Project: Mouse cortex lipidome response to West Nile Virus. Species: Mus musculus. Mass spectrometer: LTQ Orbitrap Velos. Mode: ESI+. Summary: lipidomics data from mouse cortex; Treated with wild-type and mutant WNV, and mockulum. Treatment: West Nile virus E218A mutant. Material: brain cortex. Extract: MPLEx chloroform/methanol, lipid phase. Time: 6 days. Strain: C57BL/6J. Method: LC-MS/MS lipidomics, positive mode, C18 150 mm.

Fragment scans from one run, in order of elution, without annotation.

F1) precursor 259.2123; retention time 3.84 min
120.9307 12
157.0339 15
181.9474 12
195.1882 12
201.1301 100
203.1153 12
205.0489 15
213.2049 50
214.1591 50
217.1170 35
222.9902 11
227.0190 25
241.2028 94
242.1012 34

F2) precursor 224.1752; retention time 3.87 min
109.0193 2
147.1332 4
154.1004 2
166.1014 3
178.1263 3
179.1040 8
180.8740 14
182.1116 3
195.8651 20
206.0847 46
207.0627 100

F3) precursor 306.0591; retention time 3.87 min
174.0383 100
193.1218 11
214.0315 2
221.1105 4
235.1808 3
247.1679 5
261.1842 2
262.1368 16
264.1959 4
271.1671 3
288.0704 5
288.1568 2
288.2079 2
289.1782 24

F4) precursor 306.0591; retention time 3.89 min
174.0253 32
174.8943 11
210.1604 10
225.0713 6
243.0810 10
246.1477 7
248.1573 5
261.0680 41
261.9953 11
263.1276 7
264.1738 7
274.0490 6
288.0869 91
289.1942 100

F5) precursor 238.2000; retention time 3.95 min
125.0308 3
166.1809 2
178.1404 3
179.1611 3
180.0869 2
188.2332 3
193.1491 100
196.0997 2
205.9830 3
207.0045 6
209.2180 3
220.1353 43
221.0828 21

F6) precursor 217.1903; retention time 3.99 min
95.0250 9
143.1359 6
155.0667 33
157.1935 7
158.1179 6
172.0486 100
173.0585 18
175.1712 5
183.1539 9
186.2399 8
189.0909 10
199.0137 15
200.1666 44
200.8609 4

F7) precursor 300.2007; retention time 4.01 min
172.1037 3
184.2383 4
199.0875 4
236.1815 6
237.1112 6
241.1578 18
251.1900 6
255.1461 8
256.2291 3
264.2538 5
265.2571 8
268.1899 28
282.1184 70
283.2061 100

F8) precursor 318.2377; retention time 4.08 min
207.1025 7
209.0050 9
221.2218 17
237.1599 6
254.2951 11
255.0906 8
260.1751 7
270.1953 7
273.2296 12
282.1894 12
286.2720 15
287.1785 8
300.2243 100
301.2590 23

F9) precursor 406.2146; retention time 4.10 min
231.0679 3
245.0834 4
249.0783 7
249.1151 7
250.1184 9
263.0942 5
275.0937 2
289.0728 2
353.1409 1
370.1673 7
371.1518 6
388.1777 26
388.2533 1
406.2152 100

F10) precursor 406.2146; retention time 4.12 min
245.0794 3
249.0471 11
250.0641 14
263.0503 13
370.0930 13
388.1281 100
389.2108 4

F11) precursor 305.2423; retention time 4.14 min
163.1774 13
177.0711 7
203.1673 9
210.1759 63
223.1381 11
245.1736 22
246.2171 11
251.2795 7
260.2466 19
269.1766 9
273.0450 22
277.1304 25
287.1715 100
288.2323 50

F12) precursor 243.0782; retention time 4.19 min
198.0984 13
207.0611 3
208.0877 7
224.1701 3
225.0280 69
226.1331 100

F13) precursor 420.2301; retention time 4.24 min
245.1021 3
249.0559 11
250.0781 7
263.1280 14
275.2112 2
276.1909 2
357.1502 3
362.0871 2
375.3340 3
384.1627 11
388.2315 2
402.1467 69
403.1230 4
420.2335 100

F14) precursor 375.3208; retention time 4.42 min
171.1487 10
172.1332 4
172.1524 7
204.0569 11
205.0604 14
216.0963 7
217.0996 6
233.0835 72
234.0870 100
256.1271 6
257.1317 10
305.2116 3
307.1724 12
358.1779 6

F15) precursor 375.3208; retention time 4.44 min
172.0555 58
212.1596 21
216.0658 21
233.0590 38
234.0065 60
235.1101 28
257.1540 36
273.1555 22
294.2471 54
307.1898 57
312.2640 41
339.3006 25
357.1566 100
358.0700 34

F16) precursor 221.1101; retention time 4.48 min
72.0576 8
122.0265 9
123.1242 7
147.0715 9
151.0706 16
157.1468 8
161.1231 10
171.0869 13
175.0923 43
176.0857 7
189.1454 5
193.1993 9
203.1416 100
204.1415 41

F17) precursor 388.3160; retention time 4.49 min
220.9939 14
230.9846 4
249.1125 3
261.1830 4
312.2514 10
325.1884 10
330.1361 100
331.1555 4
343.1497 11
350.3321 3
352.2606 12
356.1644 6
370.2139 32
371.1533 12

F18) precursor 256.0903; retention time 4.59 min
197.0473 6
206.9919 10
211.0463 10
220.1136 4
224.0372 6
224.9676 26
237.0112 20
238.0261 100
239.0488 9

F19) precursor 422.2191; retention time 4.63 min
201.1594 4
204.0569 20
206.0727 7
231.0677 4
233.0834 24
244.0755 4
251.0749 5
262.0861 5
333.1596 6
369.1727 14
386.1992 100
387.1564 9
387.1912 7
404.2119 38

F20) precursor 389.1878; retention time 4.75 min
169.1261 4
221.1520 7
222.0695 9
232.1284 4
247.1414 2
261.1662 1
272.1168 3
305.0359 2
327.2129 1
332.1653 4
358.1940 1
372.2579 24
373.1883 8
389.1931 100

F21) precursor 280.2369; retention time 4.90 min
121.0035 7
137.1134 5
152.0790 6
156.1235 4
210.1197 3
223.0664 13
224.2753 6
235.0891 9
236.0010 10
245.3098 44
248.0639 9
250.1766 4
262.2077 82
263.1706 100

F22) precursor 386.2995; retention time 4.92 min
222.0022 12
228.1911 14
241.8741 21
259.1564 12
312.2963 15
322.2606 12
323.1896 12
328.2058 28
340.2217 16
341.2971 38
350.2023 97
354.3196 33
368.2529 100
369.0849 47

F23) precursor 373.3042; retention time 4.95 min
171.1032 8
172.0923 5
187.0553 6
202.0197 5
227.1685 5
233.1252 100
245.2973 4
290.1486 31
295.1141 5
328.2105 10
338.1045 4
355.2853 26
356.1960 20
357.1807 13

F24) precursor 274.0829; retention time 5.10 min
105.0310 4
148.1032 6
158.8873 4
169.1279 6
172.0733 4
175.0127 10
194.2302 4
198.2169 2
199.1161 2
230.9423 4
239.2848 26
246.0487 5
256.0457 4
257.1871 100

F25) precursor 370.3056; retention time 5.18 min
128.9534 50
149.1316 21
195.0370 18
209.1526 25
221.1081 36
224.0836 43
241.0925 25
242.0957 23
277.0905 16
327.0728 25
328.0808 100
340.7564 17
347.1857 19
352.1903 19

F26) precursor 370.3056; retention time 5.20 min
224.1470 7
240.0328 8
242.1481 16
307.2443 27
310.1832 11
312.1641 8
324.2787 7
325.2192 50
328.0500 9
334.1797 9
335.2050 12
338.2832 20
352.1653 100
353.1757 42

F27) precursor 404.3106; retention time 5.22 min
157.1333 6
204.0566 7
206.0724 14
218.0724 6
233.0835 36
247.0990 42
248.0827 6
259.2051 7
277.2164 8
321.1354 14
369.1721 12
386.1986 100
386.2800 18
387.1864 7

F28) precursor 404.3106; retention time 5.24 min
185.0674 30
228.1218 6
233.0254 6
247.0439 35
276.2160 48
294.2384 19
321.0632 5
323.2172 4
341.2316 22
359.1919 20
368.3509 3
372.2143 4
386.1661 100
387.2282 8

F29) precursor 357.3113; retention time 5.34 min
170.0591 29
226.0547 17
233.1814 19
241.2195 11
267.1414 17
269.0352 17
275.0810 16
276.1784 14
285.1873 15
294.2329 32
311.1551 12
321.0644 19
339.2273 92
340.1995 100

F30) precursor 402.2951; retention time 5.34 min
95.0846 4
121.0999 5
133.1013 4
170.0946 5
175.1082 4
204.0578 6
206.0729 16
233.0830 54
276.1963 6
298.2375 4
383.3325 7
384.1859 10
384.3328 8
385.1662 100

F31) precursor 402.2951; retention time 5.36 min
233.0653 19
304.2374 14
321.2836 16
325.2533 6
339.1344 92
344.2522 13
357.1297 100
357.9125 9
366.2885 19
370.0709 5
383.6629 9
384.3439 42
385.1870 18
402.2894 89

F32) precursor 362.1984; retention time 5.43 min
140.1193 3
157.1620 7
159.1696 7
170.1327 3
206.0897 12
223.2027 3
279.0634 93
328.2362 4
344.2359 4
345.1435 100

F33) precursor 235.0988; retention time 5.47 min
96.0687 43
139.9495 39
151.9698 55
167.1177 7
170.1626 12
179.2094 12
189.1474 15
191.1163 14
199.0900 13
203.1782 10
204.0327 7
206.0687 100
217.2146 51
218.1314 36

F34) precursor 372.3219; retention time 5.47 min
101.0598 31
111.0438 38
129.0543 54
158.1187 30
206.0730 27
307.2393 38
354.1987 28
354.3002 68
355.1559 100

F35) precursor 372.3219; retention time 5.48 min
129.0284 8
242.1824 13
246.1451 13
254.1112 12
259.1439 14
260.1949 22
291.2442 11
307.2810 34
309.1901 40
327.2375 100
340.3384 21
354.2093 75
355.2906 34
356.1785 52

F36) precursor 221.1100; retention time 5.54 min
83.1112 5
135.0175 7
147.0503 8
160.1083 6
163.0564 4
165.0332 11
171.1945 4
175.0991 22
175.8435 15
179.1791 13
185.1097 24
193.0176 38
203.1751 100
204.0851 11

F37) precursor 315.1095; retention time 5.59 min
128.1547 23
129.1304 30
142.1039 24
171.1126 36
172.1467 58
173.1230 23
174.1068 10
187.1690 34
212.1736 14
243.0648 100
269.2462 18
270.1751 11
297.2542 92
298.2733 27

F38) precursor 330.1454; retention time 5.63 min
172.0975 14
185.9995 10
201.2439 5
202.0926 13
212.1687 5
230.1211 6
253.9895 8
267.3259 8
270.1092 11
277.2147 9
285.1741 59
294.2043 100
312.2260 69
313.1391 9

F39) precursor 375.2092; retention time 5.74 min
157.0503 4
185.1240 6
200.1035 8
221.1218 57
222.1987 9
291.2156 11
292.2982 9
293.2115 9
309.3188 15
310.2950 7
315.2965 4
343.2250 4
357.1653 100
358.2057 30

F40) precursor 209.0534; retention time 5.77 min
126.9941 30
140.9538 5
165.0388 5
167.0362 5
180.0501 7
181.0305 100
191.1331 11

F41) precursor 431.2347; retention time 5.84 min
119.0801 5
208.8835 9
210.8445 5
220.9813 21
279.1271 2
318.8476 46
320.8407 100
395.0923 2
399.2914 3
413.1600 14
414.2509 3

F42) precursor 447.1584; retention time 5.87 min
141.1050 11
221.1965 8
233.1729 13
247.0755 6
249.0633 10
269.2643 5
289.1404 19
307.1894 5
362.1445 7
387.1213 12
411.2147 22
412.2601 18
429.0525 100
430.1952 76

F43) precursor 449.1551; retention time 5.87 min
112.9402 9
136.8482 9
146.9364 11
172.0836 9
207.0531 12
233.0835 31
234.0856 16
249.1131 22
260.9920 14
319.1424 22
337.0223 64
393.0854 100
431.2372 17
449.1495 18

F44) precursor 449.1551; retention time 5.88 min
223.0340 3
233.0988 3
249.1247 9
296.2653 3
319.2509 8
377.3631 4
390.3318 3
391.2873 11
393.0623 81
413.2234 16
414.3058 5
417.0970 8
431.1990 100
432.4458 10

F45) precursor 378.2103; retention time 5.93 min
154.1030 2
170.0414 2
171.0969 7
173.0953 6
207.9975 8
221.1192 2
237.2435 3
251.1202 5
293.1778 4
294.1154 14
295.0885 89
360.1967 17
361.1718 100

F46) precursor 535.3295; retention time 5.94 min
128.9539 5
179.0617 8
207.0563 51
209.0530 12
210.1105 6
213.1385 4
224.0830 100
224.1238 6
226.0804 20
308.1801 5
315.0883 6
334.2336 18
400.1869 6
535.3223 14

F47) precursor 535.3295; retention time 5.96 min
206.9549 11
209.0326 3
223.9883 100
224.9844 3
226.0152 23
276.2240 4
292.1506 20
293.2042 3
294.1769 57
310.1448 14
312.1546 39
334.2516 3
517.2057 21
518.3355 6

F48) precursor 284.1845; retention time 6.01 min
128.0952 7
130.0961 6
153.0883 9
177.0965 29
186.1621 21
199.9276 12
228.1646 8
248.1742 87
253.2209 17
265.0370 19
266.3071 100
267.1740 19

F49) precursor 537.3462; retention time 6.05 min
149.0446 83
167.0553 28
207.0559 32
209.0537 34
224.0829 81
226.0800 60
281.0504 69
282.0510 73
299.0609 94
300.0616 100
345.9744 25
415.0347 16
416.0357 64
537.3411 19

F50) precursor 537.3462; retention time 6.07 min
207.0754 11
224.0171 100
225.0896 5
226.0291 34
281.0216 4
282.0206 5
294.2053 22
296.2539 45
312.2853 13
314.2321 9
504.1992 17
519.2219 16
520.1410 48
528.7755 4

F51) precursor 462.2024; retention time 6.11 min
171.1729 7
233.1018 11
294.2487 9
364.2587 9
377.0939 9
399.3517 17
402.2537 9
404.2028 28
417.3027 16
418.2765 18
427.1795 9
430.2295 26
444.2224 100
445.2221 46

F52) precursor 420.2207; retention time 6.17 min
172.0939 2
235.0611 3
248.1040 2
249.0666 50
337.1907 3
357.2169 3
375.2198 14
388.2155 8
402.1825 100
403.3331 3
420.2235 4

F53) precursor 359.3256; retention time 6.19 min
171.1873 8
185.0995 19
210.1166 17
224.2744 21
240.9381 10
276.3070 11
293.1331 16
294.3473 19
311.1864 33
312.3272 18
316.2629 10
341.2793 58
342.2429 100
343.3277 15

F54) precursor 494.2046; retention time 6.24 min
139.1119 3
215.0061 2
224.9904 5
281.8633 2
337.0228 14
393.0853 100
415.8163 3
449.1485 10
491.7404 2

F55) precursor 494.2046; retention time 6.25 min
323.2688 3
338.1647 2
392.9717 4
431.2671 2
434.2702 2
444.3438 4
449.1051 100
450.0641 3
458.3041 3
459.4066 4
462.3725 6
475.6811 14
476.3600 25
477.3712 13

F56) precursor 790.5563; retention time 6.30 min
336.2848 3
351.2128 3
605.5211 100
606.4996 3
649.6163 3
692.6721 4
705.1313 3
747.6388 7
772.4318 2
773.5281 4

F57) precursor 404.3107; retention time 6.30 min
206.0728 8
221.1103 11
222.1138 9
233.0837 47
234.0871 24
247.0992 35
259.2049 7
276.2317 8
321.1358 17
369.1724 7
372.1813 14
375.2029 12
386.1990 100
387.1819 16

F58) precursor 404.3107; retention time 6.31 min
222.1109 6
233.0889 12
234.1520 23
235.1183 4
247.0528 26
276.2528 3
321.1767 7
341.2709 2
359.3326 10
372.1478 17
375.2108 5
386.1602 100
387.1082 27

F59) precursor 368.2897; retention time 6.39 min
150.0893 7
152.0678 6
165.1123 14
166.0837 38
179.1277 7
180.0991 28
194.1147 100
210.1095 23
224.1252 45
240.1198 15
254.1359 52
268.1516 12
316.2358 10
350.2300 24

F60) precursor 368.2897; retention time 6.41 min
165.9574 27
180.1151 21
194.1308 87
210.0812 37
211.1307 8
224.0817 100
225.2273 16
238.0705 8
240.1306 8
254.0869 48
268.1848 51
323.2926 17
350.2775 89
351.2632 40

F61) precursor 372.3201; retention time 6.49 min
221.0400 18
242.2142 28
260.1930 17
296.1678 71
309.1899 19
314.1965 19
327.2765 69
328.2344 15
330.0180 17
334.3680 50
336.1781 15
354.3013 68
355.1549 100
356.0632 64

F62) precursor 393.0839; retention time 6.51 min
171.1472 2
239.0427 2
240.1167 6
293.1937 2
337.0726 19
347.3820 3
357.1591 2
363.1455 9
374.2679 17
375.2013 100
376.1020 11

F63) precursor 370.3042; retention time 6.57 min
92.9825 4
127.0302 3
192.0132 4
210.0790 4
228.0909 9
267.1309 5
274.0772 4
296.2992 5
305.2006 4
328.0817 23
334.2343 100
353.2429 10

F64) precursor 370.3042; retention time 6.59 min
169.0170 9
210.0709 23
231.9837 11
241.1951 9
249.2371 12
266.3351 20
270.1995 11
294.2872 43
312.3360 9
328.1481 23
334.2239 100
338.3026 16
352.2259 75
353.3488 55

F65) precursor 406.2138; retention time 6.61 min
221.1093 4
235.0912 28
236.0681 14
247.1940 6
259.1395 23
276.2026 8
345.1210 15
361.1549 14
373.1911 6
374.1045 13
376.2483 4
387.1769 26
388.1510 100
389.2416 39

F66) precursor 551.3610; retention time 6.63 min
238.0017 69
239.1195 16
240.0415 80
348.9629 17
415.2670 13
450.3386 14
489.1481 13
491.3366 16
493.3539 50
515.1299 17
519.4508 25
533.2701 100
534.2535 52
542.9832 19

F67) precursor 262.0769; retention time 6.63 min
121.1009 1
135.1167 1
149.1325 1
163.1116 1
178.0204 15
196.0308 1
202.0524 1
243.2098 1
244.1680 1
244.2129 1
262.0775 100

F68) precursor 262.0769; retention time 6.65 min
135.0669 4
149.1111 3
150.1362 4
161.0331 3
162.1189 4
164.1725 11
173.1417 6
176.1074 4
177.2071 6
177.9536 100
234.2485 4
243.1923 31
244.1497 83
245.1426 21

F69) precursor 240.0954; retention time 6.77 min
153.9853 3
181.0859 6
208.0312 5
208.9873 36
221.0292 17
222.0006 100

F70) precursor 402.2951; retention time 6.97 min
171.0777 4
209.1822 3
292.2394 2
317.0876 2
339.2494 5
346.2437 5
357.2362 100
370.3851 3
384.3679 12
385.2789 11

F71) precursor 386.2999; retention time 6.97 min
97.0643 5
109.0643 4
241.1937 5
246.0917 9
248.0726 3
259.2046 6
276.2314 8
277.2145 8
332.1894 4
350.1982 5
350.2284 5
352.1458 5
368.3365 3
369.1716 100

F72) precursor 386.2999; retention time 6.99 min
233.1375 6
260.2411 5
276.1987 5
311.2949 6
315.3094 5
320.8065 6
323.3308 8
330.1185 9
332.3656 6
341.0349 18
341.8723 8
350.2488 25
368.2654 35
369.2214 100

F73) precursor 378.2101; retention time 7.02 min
154.0699 2
171.0630 6
173.0912 5
206.0395 2
207.9730 9
237.2202 3
249.0903 7
294.1127 6
295.0650 100
333.2620 3
344.1382 2
346.2346 8
360.1819 12
361.1302 96

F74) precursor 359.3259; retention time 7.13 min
185.0516 19
193.1345 8
210.1059 87
211.0670 33
277.2242 8
293.1931 16
294.1876 29
296.2039 24
311.1986 37
312.2917 17
314.0660 10
324.1634 12
341.2118 39
342.1841 100

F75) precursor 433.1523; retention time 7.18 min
210.8340 6
214.9916 13
222.9622 11
244.9005 16
279.0445 35
296.2007 7
297.1545 8
318.8386 10
320.8791 88
322.8279 33
377.0289 100
388.2780 6
415.2278 29
416.2623 13

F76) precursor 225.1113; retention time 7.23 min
81.0764 56
111.0779 15
119.0258 5
128.8688 4
132.9292 6
135.1626 11
141.1428 3
149.1761 6
151.1075 11
153.0211 100
189.1790 42
195.1628 4
197.1645 7
207.1809 37

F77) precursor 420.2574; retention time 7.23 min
111.0435 6
143.0699 12
149.0239 9
154.0408 10
183.1005 9
215.1272 72
220.0875 19
222.0851 10
235.0833 7
249.0962 11
267.2058 100
377.2008 9
402.1569 19
403.1924 11

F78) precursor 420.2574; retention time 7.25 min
127.1027 3
215.0527 100
267.1734 6
275.2088 3
276.2202 3
310.2442 3
312.1854 2
357.2533 11
374.1824 2
375.1791 68
388.3409 3
402.2319 12
403.2258 7
411.8610 2

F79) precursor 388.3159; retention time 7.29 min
109.1014 9
142.1219 20
163.0741 7
184.1688 100
204.0572 9
206.0723 8
221.1105 18
227.1733 7
247.0993 44
323.2689 16
334.2040 45
343.1320 6
352.2439 17
370.2663 23

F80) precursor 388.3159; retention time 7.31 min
163.0193 9
184.1160 32
247.1583 37
249.2132 12
296.1971 34
302.2436 9
307.2905 11
325.3079 26
334.2348 22
343.2345 95
352.2032 29
356.1927 20
370.2467 100
371.2218 47

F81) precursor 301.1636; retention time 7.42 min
101.0011 28
143.1085 15
167.0323 21
193.1888 19
223.2514 16
227.2445 47
239.1113 28
240.9745 42
242.7248 49
258.1938 17
264.8381 23
280.9884 16
283.2133 100
290.2578 15

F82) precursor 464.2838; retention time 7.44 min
113.0449 6
171.0767 8
334.3067 23
350.3889 5
379.1927 9
390.0184 6
401.3493 7
406.2739 12
419.3108 25
420.2236 9
429.2742 11
432.2692 14
446.3571 100
447.3372 52

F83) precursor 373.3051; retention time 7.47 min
101.9936 28
106.8633 24
109.1013 55
133.1018 29
157.0979 33
174.8555 29
175.1154 23
187.0973 31
193.1225 100
280.3395 24
290.8274 26
332.2431 24
335.3836 26
355.2423 26

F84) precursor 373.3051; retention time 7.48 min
155.1463 6
172.0873 9
193.0156 32
202.1411 13
210.0479 100
224.1802 5
275.1575 6
292.1658 28
310.2145 66
314.8679 6
328.2038 87
355.1228 26
356.1022 13
356.9589 5

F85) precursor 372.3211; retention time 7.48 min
98.9840 24
111.0435 39
129.0537 46
129.0737 17
133.1406 18
159.8905 19
174.9932 23
216.8707 17
251.0015 21
274.1102 19
334.2346 100
336.2418 24
355.1513 24
356.1760 27

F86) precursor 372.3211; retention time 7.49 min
242.1266 5
260.1955 18
291.2343 5
294.2080 6
309.1982 26
314.1459 12
326.1772 7
327.1426 100
334.2272 28
336.1503 7
340.2239 7
354.2202 20
355.1693 12
356.1389 19

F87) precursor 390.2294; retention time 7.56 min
168.1138 6
185.1360 7
187.1688 8
205.9826 9
247.1144 2
251.1977 5
263.1321 6
307.1244 74
327.1449 2
345.1142 5
352.2403 2
372.1725 12
373.1526 100

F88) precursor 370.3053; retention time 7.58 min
179.1996 4
220.1818 4
234.1967 3
294.2931 30
307.3080 8
312.2507 34
316.9533 3
325.1207 41
328.2403 3
334.2247 100
337.1571 3
338.0617 3
352.2922 40
353.2576 12

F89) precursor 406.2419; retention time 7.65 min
199.1399 5
201.1561 4
248.1591 4
265.1243 10
276.1853 21
322.1762 6
323.1511 17
343.1853 100
346.1866 4
361.1902 74
370.0892 4
387.2671 4
388.1650 70
389.2328 54

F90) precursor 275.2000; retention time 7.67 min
135.0161 10
149.0705 9
163.1935 17
177.1404 27
197.2223 8
201.1848 8
216.2694 9
229.1609 11
233.2048 9
239.1259 8
247.2607 41
257.2212 100
258.2719 10
259.2872 12

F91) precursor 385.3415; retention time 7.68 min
95.0646 9
165.1107 14
227.2846 10
241.1093 13
255.1331 20
272.9693 12
279.2296 13
290.2757 13
293.1380 12
325.1444 23
340.1383 11
341.1763 29
367.3093 100
368.4105 12
